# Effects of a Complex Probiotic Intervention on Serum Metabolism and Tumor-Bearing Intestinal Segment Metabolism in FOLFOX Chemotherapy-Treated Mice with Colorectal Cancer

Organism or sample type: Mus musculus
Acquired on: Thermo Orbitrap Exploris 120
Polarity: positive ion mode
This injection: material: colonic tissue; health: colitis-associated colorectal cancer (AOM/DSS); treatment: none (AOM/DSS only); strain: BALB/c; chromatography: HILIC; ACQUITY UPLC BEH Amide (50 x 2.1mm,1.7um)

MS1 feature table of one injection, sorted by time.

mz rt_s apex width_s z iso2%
104.992 228 2.3e5 14 - -
231.134 228 2.0e5 5 - -
328.161 228 1.8e5 4 - -
376.993 229 2.0e6 3 - -
359.007 229 1.9e6 3 - -
378.990 229 1.1e6 3 - -
133.061 229 1.0e6 15 - -
380.989 229 7.1e5 3 - -
174.087 229 6.5e5 15 - -
398.975 229 3.7e5 3 - -
168.077 229 3.6e5 14 - -
602.308 229 3.6e5 5 - -
245.124 229 3.2e5 3 - -
304.060 229 2.5e5 6 - -
123.055 229 1.6e5 7 - -
384.115 230 2.4e6 3 - -
178.008 230 2.3e6 5 - -
314.171 230 1.0e6 8 1 -
358.126 230 6.6e5 3 - -
333.028 230 6.0e5 5 - -
231.097 230 5.3e5 3 - -
193.983 230 4.6e5 6 - -
88.039 230 4.3e5 5 - -
288.166 230 3.8e5 3 - -
257.125 230 3.6e5 13 - -
333.213 230 2.4e5 5 - -
260.975 230 2.1e5 3 - -
116.034 230 2.0e5 4 - -
290.171 230 1.5e5 4 - -
255.182 230 1.5e5 7 - -
740.877 230 1.3e6 4 2 -
199.990 230 7.2e5 6 - -
283.165 230 5.4e5 3 - -
175.108 230 5.1e5 4 - -
107.967 230 3.6e5 14 - -
215.965 230 2.7e5 6 - -
128.953 230 2.5e5 11 - -
357.213 230 2.2e5 5 - -
416.225 230 2.2e5 3 - -
364.038 230 2.1e5 4 - -
124.024 230 2.0e5 13 - -
178.992 230 1.9e5 7 - -
238.017 230 1.8e5 6 - -
349.003 230 1.8e5 5 - -
370.985 230 1.6e5 5 - -
127.123 230 1.6e5 14 - -
346.027 230 1.6e5 4 - -
311.033 230 1.6e5 3 - -
165.051 231 1.1e6 16 1 -
487.262 231 6.7e5 3 - -
324.097 231 6.4e5 3 - -
162.076 231 5.3e5 5 - -
156.102 231 5.3e5 3 - -
265.020 231 2.9e5 3 - -
158.081 231 2.8e5 4 - -
243.037 231 2.8e5 3 - -
414.271 231 2.8e5 4 - -
537.279 231 2.2e5 5 - -
324.046 231 2.1e5 5 - -
142.035 231 1.8e5 13 - -
331.209 232 2.2e6 4 1 -
286.043 232 2.1e6 3 - -
320.056 232 2.0e6 3 - -
220.118 232 8.2e5 3 - -
330.073 232 7.0e5 9 1 -
419.081 232 6.6e5 3 - -
389.214 232 6.3e5 3 - -
430.204 232 6.3e5 3 - -
303.130 232 5.5e5 3 - -
206.055 232 5.3e5 3 - -
417.245 232 5.3e5 5 - -
402.209 232 4.9e5 3 - -
302.017 232 4.4e5 3 - -
291.076 232 2.0e5 4 - -
387.140 232 1.7e5 5 - -
219.097 233 2.4e6 3 1 -
401.214 233 5.0e5 4 - -
270.145 233 4.7e5 9 - -
287.171 233 4.4e5 3 - -
352.055 233 2.4e5 6 - -
241.080 233 2.4e5 5 - -
370.052 233 1.9e5 5 - -
243.996 233 1.8e6 3 - -
348.070 233 1.3e6 5 1 -
276.156 233 8.8e5 3 - -
278.076 233 8.7e5 5 - -
129.102 233 4.4e5 12 - -
294.050 233 4.3e5 5 - -
413.203 233 3.2e5 4 - -
496.324 233 2.1e5 5 - -
456.214 233 1.8e5 3 - -
148.097 233 1.8e5 13 - -
172.071 233 1.6e5 4 - -
175.119 234 2.7e6 14 - -
222.014 234 2.5e6 3 - -
272.171 234 1.6e6 5 1 -
72.081 234 1.2e6 14 - -
89.107 234 1.1e6 15 - -
91.050 234 1.1e6 14 - -
213.027 234 9.1e5 3 - -
